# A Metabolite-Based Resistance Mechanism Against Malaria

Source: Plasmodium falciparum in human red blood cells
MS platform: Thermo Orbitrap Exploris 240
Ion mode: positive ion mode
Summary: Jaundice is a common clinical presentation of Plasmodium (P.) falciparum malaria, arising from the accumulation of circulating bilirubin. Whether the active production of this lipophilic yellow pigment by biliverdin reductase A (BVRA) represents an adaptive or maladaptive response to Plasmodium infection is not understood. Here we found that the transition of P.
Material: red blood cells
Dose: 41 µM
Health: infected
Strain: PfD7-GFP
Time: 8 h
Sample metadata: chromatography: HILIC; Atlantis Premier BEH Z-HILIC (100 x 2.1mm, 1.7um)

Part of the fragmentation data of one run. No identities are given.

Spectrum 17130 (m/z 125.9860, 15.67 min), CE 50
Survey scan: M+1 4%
strong (>30%): 66.0205 84.9598 94.1044 108.0445

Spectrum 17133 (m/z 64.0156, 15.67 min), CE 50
strong (>30%): 41.1142 41.6896 43.7985 46.1051 47.8157 53.4205 53.9976 55.3067 58.0891 58.6475

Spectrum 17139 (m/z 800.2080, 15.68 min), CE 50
strong (>30%): 84.0809 86.0965 110.0714 129.1026

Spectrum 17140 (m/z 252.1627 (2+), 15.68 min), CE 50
strong (>30%): 84.0809
medium (5-30%): 57.5509 112.9737 140.5026 169.5024 322.4427 371.4781 460.7531

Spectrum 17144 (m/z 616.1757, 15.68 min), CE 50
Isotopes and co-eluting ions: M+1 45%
strong (>30%): 497.1422 498.1525 557.1631 616.1763
medium (5-30%): 138.8758 515.2603

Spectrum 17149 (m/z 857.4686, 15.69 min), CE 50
strong (>30%): 547.3237 564.1791 853.9896

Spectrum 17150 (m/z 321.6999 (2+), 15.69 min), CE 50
strong (>30%): 70.0650 79.9265 84.0811 94.1792 127.0502 129.1024 173.5006 228.4178 237.2626 529.4943

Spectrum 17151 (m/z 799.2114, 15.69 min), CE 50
strong (>30%): 441.3843 469.4150 487.9371

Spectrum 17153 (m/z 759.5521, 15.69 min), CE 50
strong (>30%): 3218.0417 3515.6497 3754.2881

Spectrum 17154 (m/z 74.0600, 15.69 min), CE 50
strong (>30%): 46.0651
medium (5-30%): 74.0604

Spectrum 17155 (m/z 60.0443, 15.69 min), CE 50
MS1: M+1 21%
strong (>30%): 43.0178 60.0444
weak (<5%): 42.0337

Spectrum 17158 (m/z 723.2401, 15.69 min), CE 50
strong (>30%): 84.0804 86.0965 110.0712 116.0009 120.0815 158.8502 514.4730

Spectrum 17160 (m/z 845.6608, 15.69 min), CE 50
strong (>30%): 110.0716 155.8626 314.0821 315.9940 539.2271

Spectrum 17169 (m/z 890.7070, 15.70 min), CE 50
strong (>30%): 483.4042 767.4449 854.2049 885.8266

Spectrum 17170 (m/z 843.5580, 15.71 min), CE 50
strong (>30%): 550.6744

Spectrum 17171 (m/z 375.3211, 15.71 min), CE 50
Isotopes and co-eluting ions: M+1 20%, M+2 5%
strong (>30%): 58.9274 94.8963 103.0337 112.9001 232.0761

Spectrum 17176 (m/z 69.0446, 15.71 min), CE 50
strong (>30%): 69.0447
medium (5-30%): 47.6193 55.3909

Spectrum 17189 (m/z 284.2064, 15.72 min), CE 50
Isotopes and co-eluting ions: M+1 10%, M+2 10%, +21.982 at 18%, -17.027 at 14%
strong (>30%): 51.2243 60.5698 88.5417 276.8661

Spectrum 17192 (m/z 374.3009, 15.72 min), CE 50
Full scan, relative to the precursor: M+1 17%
strong (>30%): 99.7902 106.2583 163.6699 165.4407 167.0350 204.5721 228.4197 271.2723 283.1132

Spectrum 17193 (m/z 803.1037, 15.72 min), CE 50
strong (>30%): 110.0714 175.1159 202.7923 205.8783 246.9218 439.0265 464.5279 604.8661

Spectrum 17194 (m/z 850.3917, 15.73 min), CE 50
strong (>30%): 110.0716 120.1408 129.1021 138.6035

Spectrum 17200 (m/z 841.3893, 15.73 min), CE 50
strong (>30%): 507.9801 608.7884 837.2165

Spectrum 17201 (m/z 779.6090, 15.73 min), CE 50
strong (>30%): 457.0425 511.6705

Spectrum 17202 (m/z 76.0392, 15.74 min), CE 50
strong (>30%): 43.9969 45.0876 51.6954 54.2998 56.2428 59.8180 64.4499 76.0397

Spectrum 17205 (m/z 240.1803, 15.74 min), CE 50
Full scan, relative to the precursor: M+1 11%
strong (>30%): 52.7683 87.6789 94.9007 129.1948 141.0541 198.2601

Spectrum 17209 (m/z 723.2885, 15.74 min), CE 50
strong (>30%): 663.2305 684.5229

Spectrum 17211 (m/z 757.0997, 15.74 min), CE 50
strong (>30%): 84.0811 110.0714 239.0224 423.3811 570.6111

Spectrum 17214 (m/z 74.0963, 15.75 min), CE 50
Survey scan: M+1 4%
strong (>30%): 74.0964
medium (5-30%): 46.0651

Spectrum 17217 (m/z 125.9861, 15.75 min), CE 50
strong (>30%): 57.0491 59.1445 73.2229 84.9599 91.4710 108.0445

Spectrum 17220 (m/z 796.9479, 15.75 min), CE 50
strong (>30%): 589.1746

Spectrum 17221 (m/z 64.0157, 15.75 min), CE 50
strong (>30%): 52.6522

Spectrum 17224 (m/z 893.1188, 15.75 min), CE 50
strong (>30%): 401.9658

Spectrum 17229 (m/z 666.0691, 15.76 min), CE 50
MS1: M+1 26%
strong (>30%): 94.0138 107.9126 124.9918 143.9593 159.1835 169.1991 177.1567 289.0179

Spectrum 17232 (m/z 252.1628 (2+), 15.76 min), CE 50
strong (>30%): 84.0807 117.1022
medium (5-30%): 58.0652 60.0807 84.0445 100.0757 129.1025 169.0968 228.1708 375.2240

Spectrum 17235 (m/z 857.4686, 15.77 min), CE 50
strong (>30%): 610.5380 725.9371

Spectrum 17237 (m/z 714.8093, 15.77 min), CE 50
strong (>30%): 581.3582

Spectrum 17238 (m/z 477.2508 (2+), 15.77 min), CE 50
strong (>30%): 110.0714 124.4351 166.4277 168.9604 184.3393 219.0270 274.7535 597.5375

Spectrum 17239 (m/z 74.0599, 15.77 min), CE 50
strong (>30%): 46.0651
medium (5-30%): 74.0600

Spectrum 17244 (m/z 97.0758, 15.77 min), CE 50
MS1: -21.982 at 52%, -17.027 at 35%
strong (>30%): 97.0760
medium (5-30%): 55.3794 57.3469 71.9263 89.7877

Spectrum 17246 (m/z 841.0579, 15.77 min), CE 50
strong (>30%): 889.8553 1541.2830

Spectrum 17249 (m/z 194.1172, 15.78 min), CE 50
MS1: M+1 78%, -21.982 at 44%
strong (>30%): 135.0442 194.1172
medium (5-30%): 58.0652 107.0495 178.2263

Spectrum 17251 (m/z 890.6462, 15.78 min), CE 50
strong (>30%): 633.6417

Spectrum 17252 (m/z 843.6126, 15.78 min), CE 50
strong (>30%): 408.3447 435.0911 442.8692 448.3227 567.1543 632.4264 703.6703 767.4493 813.4244 833.6722

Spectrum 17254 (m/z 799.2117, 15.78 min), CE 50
strong (>30%): 483.9653 578.7657 733.5675

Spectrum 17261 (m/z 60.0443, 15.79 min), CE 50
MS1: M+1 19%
strong (>30%): 43.0178 60.0444
weak (<5%): 42.0337

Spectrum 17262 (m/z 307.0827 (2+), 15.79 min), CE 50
strong (>30%): 84.0444
medium (5-30%): 88.2791 125.0556 129.4482 130.0501 502.1335 583.7863

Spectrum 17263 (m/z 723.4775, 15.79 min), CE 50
strong (>30%): 84.0808 86.0963 110.0712 123.8640 333.8443

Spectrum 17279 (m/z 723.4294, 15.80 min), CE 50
strong (>30%): 84.0809 86.0965 110.0716 129.1028
medium (5-30%): 254.9033 591.2873

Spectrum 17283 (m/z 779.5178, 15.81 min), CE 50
strong (>30%): 761.6038

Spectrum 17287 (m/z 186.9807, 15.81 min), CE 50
strong (>30%): 70.6631 77.5395 101.9709 118.9674 119.9751 145.3309

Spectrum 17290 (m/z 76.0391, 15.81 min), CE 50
strong (>30%): 40.6528 46.5469 51.0054 65.7044 76.0394

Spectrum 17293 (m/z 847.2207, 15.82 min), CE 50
strong (>30%): 110.0716
medium (5-30%): 150.9506 229.0014 338.4213

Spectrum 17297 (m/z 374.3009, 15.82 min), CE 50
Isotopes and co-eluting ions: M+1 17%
strong (>30%): 58.5850 69.0227 124.6469 131.3534 223.6147 229.9861

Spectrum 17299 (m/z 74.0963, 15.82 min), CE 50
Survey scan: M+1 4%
strong (>30%): 74.0964
medium (5-30%): 46.0651

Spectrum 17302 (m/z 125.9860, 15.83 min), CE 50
strong (>30%): 47.8973 79.0003 84.9596 96.0986 108.0446 114.0280

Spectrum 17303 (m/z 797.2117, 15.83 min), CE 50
strong (>30%): 404.4440 408.3581 409.8159 509.1906 586.5718 629.3515 779.2111

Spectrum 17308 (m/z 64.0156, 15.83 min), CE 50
strong (>30%): 41.6064

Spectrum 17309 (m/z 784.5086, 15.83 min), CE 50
strong (>30%): 84.0812 85.9949 90.1062 168.1409 212.9922 705.4365

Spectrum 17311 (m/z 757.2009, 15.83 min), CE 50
strong (>30%): 84.0806 86.0966 110.0711 129.1028
medium (5-30%): 120.0813

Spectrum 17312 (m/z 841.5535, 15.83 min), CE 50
strong (>30%): 432.6880 749.5202
